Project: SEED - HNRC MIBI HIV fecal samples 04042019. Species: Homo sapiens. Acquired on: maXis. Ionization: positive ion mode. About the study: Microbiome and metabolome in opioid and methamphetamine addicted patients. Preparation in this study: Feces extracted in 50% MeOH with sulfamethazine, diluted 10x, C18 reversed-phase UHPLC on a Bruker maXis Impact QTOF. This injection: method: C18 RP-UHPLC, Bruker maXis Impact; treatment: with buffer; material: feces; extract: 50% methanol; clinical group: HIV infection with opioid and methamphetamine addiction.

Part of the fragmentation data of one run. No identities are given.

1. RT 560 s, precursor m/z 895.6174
|Peak m/z|intensity|
|---|---|
|895.619|100|
|227.202|4|
|228.205|2|
|891.666|1|
|233.189|1|
|892.678|1|
|277.217|1|

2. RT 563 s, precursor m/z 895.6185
|Peak m/z|intensity|
|---|---|
|895.617|100|
|227.204|4|
|228.207|3|
|892.658|2|
|120.967|1|

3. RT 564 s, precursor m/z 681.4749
|Peak m/z|intensity|
|---|---|
|681.476|100|
|538.523|100|
|539.525|29|
|412.287|15|
|537.516|13|
|678.585|10|
|326.311|10|
|643.431|9|
|414.303|8|
|623.408|8|
|361.237|7|
|520.510|7|
|280.265|6|
|319.242|6|
|540.532|5|
|679.589|5|
|678.494|5|

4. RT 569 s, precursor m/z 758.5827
|Peak m/z|intensity|
|---|---|
|227.202|100|
|756.519|20|
|228.204|17|
|758.580|16|
|476.282|15|
|719.528|10|
|277.219|6|
|233.190|5|
|474.260|5|
|477.282|4|
|419.258|4|
|720.536|3|

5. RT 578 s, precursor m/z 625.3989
|Peak m/z|intensity|
|---|---|
|622.032|100|
|623.036|24|
|625.397|19|
|540.008|11|
|477.992|5|
|558.020|4|
|393.971|3|

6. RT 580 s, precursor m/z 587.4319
|Peak m/z|intensity|
|---|---|
|587.432|100|
|548.535|1|
|475.307|1|
|236.177|1|

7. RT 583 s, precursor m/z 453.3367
|Peak m/z|intensity|
|---|---|
|187.037|100|
|450.294|34|
|453.339|13|
|188.041|13|
|451.297|8|

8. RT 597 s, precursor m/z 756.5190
|Peak m/z|intensity|
|---|---|
|756.522|100|
|697.482|9|
|699.490|7|
|753.522|4|
|700.498|4|
|474.264|3|

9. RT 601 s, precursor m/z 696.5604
|Peak m/z|intensity|
|---|---|
|414.303|100|
|415.307|32|
|339.270|31|
|321.260|17|
|201.165|15|
|215.180|15|
|158.082|13|
|419.255|10|
|340.275|9|
|669.484|8|
|243.176|8|
|135.118|7|
|229.196|6|
|243.211|5|
|147.115|5|
|416.310|5|
|229.161|5|
|318.208|5|
|187.148|4|
|212.130|4|
|306.206|4|
|149.133|4|
|322.263|3|
|173.134|3|
|161.133|3|
|119.086|3|
|175.151|3|
|304.189|3|

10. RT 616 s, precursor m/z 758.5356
|Peak m/z|intensity|
|---|---|
|758.535|100|
|476.278|11|
|477.283|2|
|699.504|2|
|755.474|1|
|478.286|1|
|700.507|1|
|592.530|1|

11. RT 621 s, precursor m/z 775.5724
|Peak m/z|intensity|
|---|---|
|775.574|100|
|355.075|6|
|773.463|3|
|165.092|3|
|283.265|3|
|359.027|2|
|713.452|2|
|299.066|2|
|419.261|2|
|356.074|2|
|772.555|2|
|216.922|2|
|773.622|2|
|773.578|2|
|773.533|2|
|223.065|2|
|714.495|2|
|771.609|2|
|429.092|2|
|612.463|2|

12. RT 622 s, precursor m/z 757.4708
|Peak m/z|intensity|
|---|---|
|757.477|100|
|699.495|26|
|700.502|7|
|419.253|6|
|701.510|5|
|476.279|5|
|754.987|4|
|703.538|4|
|637.479|3|
|165.091|2|
|591.469|2|
|755.625|2|
|477.287|2|
|677.512|2|
|590.478|2|

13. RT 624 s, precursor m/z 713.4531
|Peak m/z|intensity|
|---|---|
|713.450|100|
|355.265|14|
|309.260|13|
|419.258|13|
|414.307|8|
|337.251|8|
|675.491|7|
|676.500|5|
|339.272|5|
|356.270|5|
|430.295|5|
|420.258|4|
|357.283|4|
|338.257|4|
|653.511|4|
|227.141|3|
|145.101|3|
|397.275|3|
|158.081|3|
|310.260|3|
|711.485|3|
|319.239|2|
|413.292|2|
|431.298|2|
|311.275|2|
|245.153|2|
|321.261|2|
|149.132|2|

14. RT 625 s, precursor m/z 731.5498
|Peak m/z|intensity|
|---|---|
|731.548|100|
|419.256|15|
|699.496|10|
|80.948|4|
|729.431|4|
|420.255|4|
|700.500|3|
|728.554|3|
|701.524|3|
|729.580|3|
|675.500|3|
|679.534|3|
|729.626|2|

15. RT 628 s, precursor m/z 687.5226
|Peak m/z|intensity|
|---|---|
|687.522|100|
|685.427|9|
|685.556|3|
|321.245|2|
|684.522|2|

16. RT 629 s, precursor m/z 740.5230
|Peak m/z|intensity|
|---|---|
|740.525|100|
|419.257|62|
|738.569|35|
|701.511|33|
|460.282|25|
|679.533|22|
|737.556|21|
|420.256|20|
|680.541|15|
|702.515|14|
|699.496|8|
|397.277|8|
|703.515|7|
|700.502|7|
|461.288|6|
|681.541|6|
|675.497|5|
|80.948|5|
|327.236|4|
|736.553|4|
|421.264|3|
|720.536|3|
|676.503|3|
|738.515|3|
|673.468|3|
|669.419|2|
|721.550|2|
|474.345|2|

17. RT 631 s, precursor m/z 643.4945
|Peak m/z|intensity|
|---|---|
|643.494|100|
|358.285|12|
|357.284|5|
|641.362|4|
|605.463|3|
|607.460|2|

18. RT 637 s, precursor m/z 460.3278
|Peak m/z|intensity|
|---|---|
|460.329|100|
|194.029|22|
|195.031|6|
|158.967|2|
|457.311|2|
|457.368|2|

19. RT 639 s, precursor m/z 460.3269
|Peak m/z|intensity|
|---|---|
|460.327|100|
|194.036|6|
|195.035|5|
|457.315|4|
|90.977|3|

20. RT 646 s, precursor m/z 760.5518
|Peak m/z|intensity|
|---|---|
|757.477|100|
|760.550|96|
|701.513|57|
|758.478|55|
|702.518|27|
|476.276|10|
|419.254|9|
|703.515|6|
|477.281|3|

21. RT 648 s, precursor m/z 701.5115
|Peak m/z|intensity|
|---|---|
|701.513|100|
|419.257|33|
|420.266|9|
|327.225|7|
|223.064|4|
|281.054|3|
|285.013|3|
|699.426|3|
|359.038|3|
|414.305|3|

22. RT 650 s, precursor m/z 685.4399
|Peak m/z|intensity|
|---|---|
|685.440|100|

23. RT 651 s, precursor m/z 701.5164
|Peak m/z|intensity|
|---|---|
|701.510|100|
|419.256|17|
|420.256|10|
|414.301|6|
|299.064|5|
|355.074|5|
|467.307|4|
|563.470|4|
|698.426|4|
|165.093|3|
|341.015|3|

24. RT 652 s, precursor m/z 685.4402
|Peak m/z|intensity|
|---|---|
|685.440|100|
|685.539|1|

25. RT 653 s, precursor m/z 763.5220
|Peak m/z|intensity|
|---|---|
|101.071|100|
|760.549|36|
|701.515|32|
|761.558|25|
|702.520|20|
|760.473|11|
|703.520|10|
|102.071|9|
|419.257|8|
|165.093|7|
|761.470|6|
|759.583|6|
|420.270|4|
|434.257|3|

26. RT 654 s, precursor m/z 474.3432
|Peak m/z|intensity|
|---|---|
|474.343|100|
|208.044|12|
|209.051|8|
|471.334|1|
|210.058|1|

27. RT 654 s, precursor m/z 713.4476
|Peak m/z|intensity|
|---|---|
|713.450|100|
|675.499|7|
|414.301|4|
|339.268|2|
|653.514|2|
|216.920|2|
|80.950|1|
|676.495|1|

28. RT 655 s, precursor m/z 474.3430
|Peak m/z|intensity|
|---|---|
|474.343|100|
|208.043|14|
|209.051|7|
|210.053|1|

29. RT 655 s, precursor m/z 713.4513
|Peak m/z|intensity|
|---|---|
|713.450|100|
|675.494|4|
|711.469|2|
|474.343|2|
|414.305|1|
|676.512|1|
|415.308|1|
|686.808|1|
|321.264|1|

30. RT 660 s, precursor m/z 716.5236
|Peak m/z|intensity|
|---|---|
|716.524|100|
|713.447|80|
|714.453|35|
|460.285|24|
|461.286|7|

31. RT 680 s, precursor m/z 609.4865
|Peak m/z|intensity|
|---|---|
|327.228|100|
|609.484|46|
|328.233|18|
|592.575|3|

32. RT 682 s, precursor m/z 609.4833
|Peak m/z|intensity|
|---|---|
|327.229|100|
|609.488|34|
|328.234|20|
|329.234|3|

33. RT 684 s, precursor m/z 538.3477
|Peak m/z|intensity|
|---|---|
|282.280|100|
|538.346|86|
|283.283|22|
|299.307|17|
|281.296|14|

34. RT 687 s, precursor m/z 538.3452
|Peak m/z|intensity|
|---|---|
|538.343|100|
|282.279|94|
|299.307|18|
|281.296|16|
|283.284|15|
|300.313|4|
|425.223|3|

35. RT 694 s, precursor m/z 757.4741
|Peak m/z|intensity|
|---|---|
|757.471|100|
|703.530|5|

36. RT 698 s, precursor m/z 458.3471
|Peak m/z|intensity|
|---|---|
|458.346|100|
|443.329|2|
|289.150|2|

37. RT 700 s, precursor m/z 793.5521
|Peak m/z|intensity|
|---|---|
|793.548|100|
|713.436|10|
|149.097|9|
|714.455|7|
|626.404|7|
|625.397|7|
|133.085|5|

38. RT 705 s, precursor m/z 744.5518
|Peak m/z|intensity|
|---|---|
|744.555|100|
|460.283|21|
|669.423|8|
|461.272|6|
|277.217|6|
|625.385|5|
|741.616|5|
|581.382|4|

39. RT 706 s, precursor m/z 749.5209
|Peak m/z|intensity|
|---|---|
|749.522|100|
|669.419|6|
|746.562|5|
|670.419|4|
|158.963|4|
|625.382|4|
|537.337|3|
|745.566|3|
|277.213|3|
|147.079|3|
|581.365|3|

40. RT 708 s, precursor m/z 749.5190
|Peak m/z|intensity|
|---|---|
|749.522|100|
|669.423|7|
|670.434|4|
|746.557|4|
|710.385|4|
|537.345|3|
|233.189|3|
|715.512|3|

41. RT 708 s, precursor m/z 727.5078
|Peak m/z|intensity|
|---|---|
|727.505|100|
|685.439|15|
|625.391|11|
|581.378|5|
|277.217|4|
|626.391|4|
|669.415|3|

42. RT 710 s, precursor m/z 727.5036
|Peak m/z|intensity|
|---|---|
|727.505|100|
|685.436|11|
|226.952|5|
|686.440|5|
|669.433|4|
|233.189|4|
|725.036|3|
|581.385|3|

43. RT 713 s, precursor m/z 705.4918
|Peak m/z|intensity|
|---|---|
|705.492|100|
|625.395|9|
|233.190|7|
|133.088|5|
|277.216|4|
|478.280|4|

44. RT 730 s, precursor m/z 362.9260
|Peak m/z|intensity|
|---|---|
|361.234|100|
|90.978|13|
|219.866|5|
